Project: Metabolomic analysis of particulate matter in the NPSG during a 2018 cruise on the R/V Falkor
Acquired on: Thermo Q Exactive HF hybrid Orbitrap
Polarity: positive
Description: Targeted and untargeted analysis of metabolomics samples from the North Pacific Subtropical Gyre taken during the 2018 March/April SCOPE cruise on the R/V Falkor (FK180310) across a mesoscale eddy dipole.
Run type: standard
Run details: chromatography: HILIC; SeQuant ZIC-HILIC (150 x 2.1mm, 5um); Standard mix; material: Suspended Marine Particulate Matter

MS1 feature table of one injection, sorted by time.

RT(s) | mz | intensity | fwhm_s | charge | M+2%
768 | 649.883 | 3.2e4 | 8 | - | -
770 | 228.069 | 3.8e4 | 20 | - | -
770 | 127.098 | 3.7e4 | 9 | - | -
770 | 354.978 | 3.5e4 | 15 | - | -
770 | 207.102 | 2.8e4 | 8 | - | -
771 | 109.029 | 9.5e4 | 17 | - | -
771 | 324.033 | 5.2e4 | 12 | - | -
771 | 85.065 | 4.0e4 | 24 | - | -
771 | 212.212 | 3.7e4 | 35 | - | -
771 | 302.196 | 3.6e4 | 34 | - | -
771 | 346.222 | 3.5e4 | 9 | - | -
771 | 137.984 | 3.3e4 | 15 | - | -
771 | 244.191 | 3.2e4 | 8 | - | -
771 | 341.196 | 3.0e4 | 7 | - | -
772 | 502.915 | 5.0e4 | 57 | - | -
772 | 213.160 | 4.7e4 | 111 | - | -
772 | 183.032 | 3.7e4 | 13 | - | -
772 | 90.056 | 3.6e4 | 7 | - | -
772 | 214.971 | 3.1e4 | 8 | - | -
772 | 228.131 | 2.9e4 | 13 | - | -
772 | 108.081 | 2.7e4 | 6 | - | -
773 | 115.095 | 3.8e4 | 63 | - | -
773 | 456.959 | 3.4e4 | 10 | - | -
775 | 234.001 | 5.5e4 | 26 | - | -
775 | 167.050 | 3.9e4 | 6 | - | -
775 | 416.555 | 3.5e4 | 15 | - | -
775 | 261.133 | 3.1e4 | 11 | - | -
775 | 187.144 | 2.8e4 | 8 | - | -
776 | 171.005 | 7.0e4 | 25 | - | -
776 | 854.121 | 5.4e4 | 25 | - | -
776 | 123.394 | 4.4e4 | 11 | - | -
776 | 122.689 | 4.2e4 | 33 | - | -
776 | 83.050 | 3.8e4 | 20 | - | -
776 | 199.169 | 3.7e4 | 25 | - | -
776 | 309.991 | 2.8e4 | 10 | - | -
776 | 123.112 | 6.3e4 | 10 | - | -
777 | 96.081 | 4.5e4 | 360 | - | -
777 | 810.132 | 3.6e4 | 12 | - | -
777 | 438.998 | 3.5e4 | 5 | - | -
778 | 103.051 | 4.7e4 | 77 | - | -
